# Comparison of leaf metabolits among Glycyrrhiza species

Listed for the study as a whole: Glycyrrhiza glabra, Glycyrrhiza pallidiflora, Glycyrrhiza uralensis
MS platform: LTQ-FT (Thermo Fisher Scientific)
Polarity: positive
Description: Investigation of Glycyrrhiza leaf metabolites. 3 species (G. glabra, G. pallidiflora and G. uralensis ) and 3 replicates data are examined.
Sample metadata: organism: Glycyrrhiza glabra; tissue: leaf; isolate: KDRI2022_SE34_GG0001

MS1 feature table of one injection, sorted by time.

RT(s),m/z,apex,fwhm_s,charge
2043,449.094,6.3e4,12,1
2043,713.161,5.8e4,20,1
2043,449.103,5.4e4,10,-
2043,756.272,2.5e4,10,-
2043,471.075,2.5e4,10,-
2045,649.240,1.4e5,9,1
2045,644.285,1.1e5,9,1
2045,649.258,8.7e4,12,1
2045,644.302,8.3e4,9,1
2045,322.156,2.7e4,9,-
2045,324.634,2.7e4,10,-
2045,883.314,2.7e4,9,-
2047,749.358,4.7e4,9,1
2047,627.260,4.3e4,9,-
2049,371.131,1.2e5,11,1
2049,366.176,1.2e5,11,1
2049,903.257,5.2e4,8,1
2049,454.192,4.2e4,17,-
2049,371.122,3.1e4,10,-
2049,744.402,2.8e4,13,-
2051,435.129,1.4e5,8,1
2051,479.154,1.1e5,4,-
2052,417.118,4.8e4,6,-
2052,505.134,2.9e4,6,-
2052,971.280,2.5e4,7,-
2053,266.565,5.8e4,10,-
2053,966.326,5.3e4,8,1
2053,266.560,3.4e4,8,-
2053,266.102,3.1e4,6,-
2053,931.240,3.1e4,22,-
2053,266.567,2.7e4,7,-
2053,817.257,2.4e4,10,-
2053,849.280,2.4e4,6,-
2055,775.171,1.0e5,7,1
2055,979.286,8.3e4,9,1
2055,451.158,8.0e4,7,-
2055,446.202,7.6e4,8,-
2055,933.209,6.8e4,8,1
2055,996.337,5.7e4,8,-
2055,753.151,4.9e4,8,1
2055,770.215,4.5e4,7,-
2055,753.175,4.3e4,8,1
2055,1028.304,4.0e4,7,-
2055,955.250,3.7e4,6,-
2055,1141.403,3.3e4,8,-
2055,248.086,3.2e4,6,-
2055,719.217,2.6e4,9,-
2055,285.076,2.5e4,6,-
2056,974.331,9.7e4,9,1
2056,641.208,8.8e4,9,1
2056,479.139,8.7e4,9,1
2056,663.190,7.9e4,11,1
2056,501.120,6.2e4,10,-
2056,509.166,6.1e4,9,-
2056,501.130,5.7e4,9,-
2056,658.206,4.0e4,9,1
2056,1136.382,3.6e4,6,-
2056,658.224,3.3e4,9,-
2056,839.262,2.9e4,11,-
2056,248.091,2.9e4,9,-
2058,496.176,8.1e4,10,1
2058,667.260,2.5e4,8,-
2059,585.122,6.0e4,9,-
2059,309.998,5.4e4,87,-
2059,379.039,3.9e4,41,-
2059,385.588,3.4e4,5,-
2059,963.279,3.4e4,7,-
2059,985.393,2.8e4,7,1
2059,281.570,2.6e4,9,-
2059,503.210,2.4e4,10,-
2061,308.001,6.4e4,47,-
2061,1002.419,3.6e4,15,-
2061,889.205,3.5e4,8,-
2061,385.599,2.5e4,12,-
2063,609.218,6.2e4,10,-
2063,626.245,5.1e4,9,-
2063,841.260,4.8e4,12,1
2063,621.203,4.1e4,10,-
2063,841.231,3.9e4,12,-
2063,988.404,3.8e4,11,-
2065,972.409,9.4e4,9,-
2065,689.300,6.1e4,9,-
2068,235.181,1.0e5,9,-
2068,535.237,6.3e4,9,-
2068,1206.533,5.4e4,12,1
2068,449.108,3.9e4,11,-
2068,530.281,3.5e4,20,-
2072,392.228,1.1e5,6,1
2072,766.423,8.3e4,5,-
2072,1179.318,6.4e4,6,-
2072,601.129,6.2e4,10,1
2072,308.001,6.2e4,17,-
2072,771.379,5.8e4,5,-
2072,1174.361,4.4e4,6,-
2072,397.184,3.4e4,9,-
2072,379.039,2.9e4,30,-
2073,433.113,1.2e5,8,-
2073,1349.362,1.2e5,6,1
2073,271.060,7.2e4,6,-
2073,289.589,7.0e4,10,2
2073,289.575,5.1e4,6,-
2073,788.226,4.7e4,8,1
2073,385.582,4.7e4,8,-
2073,1162.422,4.4e4,6,-
2073,1371.344,4.4e4,6,1
2073,289.577,4.3e4,6,-
2073,385.605,4.3e4,10,2
2073,793.139,4.1e4,10,1
2073,438.234,3.8e4,11,-
2073,793.166,3.5e4,10,1
2073,385.585,3.3e4,10,-
2073,289.591,3.1e4,6,-
2075,385.596,9.0e4,10,-
2075,385.600,8.6e4,10,-
2075,257.061,5.2e4,10,-
2075,289.584,4.4e4,12,2
2078,531.148,1.1e5,10,-
2078,441.246,9.2e4,7,-
2078,377.157,6.8e4,10,-
2078,1071.394,5.8e4,10,-
2078,1088.421,5.0e4,9,1
2078,526.173,4.7e4,11,1
2078,436.291,4.0e4,9,-
2078,417.173,3.0e4,7,-
2078,435.129,3.0e4,9,-
2080,1074.404,7.6e4,8,1
2080,380.032,7.2e4,30,-
2080,877.315,4.2e4,7,-
2080,1079.361,3.4e4,13,-
2082,627.287,8.2e4,7,-
2082,801.195,7.1e4,9,-
2082,801.167,7.1e4,9,-
2082,811.268,4.4e4,11,-
2082,823.192,4.2e4,9,-
2082,479.119,3.7e4,9,-
2082,990.346,2.8e4,10,-
2085,494.239,1.3e5,10,1
2085,459.202,6.2e4,10,-
2085,665.283,6.0e4,11,-
2087,1135.554,8.9e4,6,1
2087,679.224,5.6e4,6,-
2087,371.168,5.1e4,6,-
2087,1222.530,3.8e4,9,1
2087,996.336,3.0e4,6,-
2089,633.274,3.9e4,15,-
2089,659.195,3.2e4,7,-
2089,1058.409,2.8e4,17,-
2089,1028.456,2.8e4,11,-
2089,628.318,2.7e4,13,-
2091,1353.633,1.3e5,6,1
2091,235.181,1.2e5,7,-
2091,377.041,4.2e4,12,-
2091,1204.467,3.2e4,9,-
2091,634.216,3.1e4,6,-
2091,943.528,3.0e4,12,1
2092,327.594,7.5e4,7,2
2092,677.139,4.8e4,7,-
2092,895.249,3.9e4,6,-
2092,328.088,3.7e4,7,-
2092,677.158,3.5e4,7,-
2092,327.598,2.8e4,6,-
2092,459.185,2.7e4,13,-
2094,327.593,6.5e4,9,2
2094,463.124,5.3e4,16,-
2094,327.590,2.4e4,6,-
2095,589.192,7.9e4,13,-
2095,452.155,4.3e4,6,-
2097,557.091,6.6e4,7,-
2097,535.101,5.3e4,7,-
2097,624.229,5.2e4,9,-
2097,503.119,3.3e4,12,-
2097,629.185,3.3e4,10,-
2097,435.116,2.7e4,9,-
2097,267.554,2.6e4,6,-
2097,966.326,2.4e4,9,-
2098,1119.560,1.2e5,7,1
2098,312.090,9.0e4,7,-
2098,535.089,8.9e4,7,1
2098,1043.269,4.7e4,6,-
2098,607.203,4.5e4,6,-
2098,479.189,3.7e4,7,-
2098,459.148,3.0e4,12,-
2098,334.072,2.7e4,6,-
2100,457.207,1.3e5,7,-
2100,1121.577,9.7e4,7,1
2100,380.032,7.5e4,10,-
2100,263.091,5.9e4,4,-
2100,263.096,4.6e4,12,-
2100,263.598,3.5e4,4,-
2100,261.112,3.4e4,12,-
2101,563.140,1.2e5,6,-
2101,1034.281,1.1e5,8,1
2101,254.583,7.8e4,10,-
2101,1039.280,6.0e4,7,1
2101,1039.236,5.9e4,7,-
2101,445.204,4.1e4,4,-
2101,254.585,4.0e4,10,-
2101,1117.440,3.8e4,12,1
2101,517.177,2.9e4,7,-
2101,449.108,2.9e4,8,-
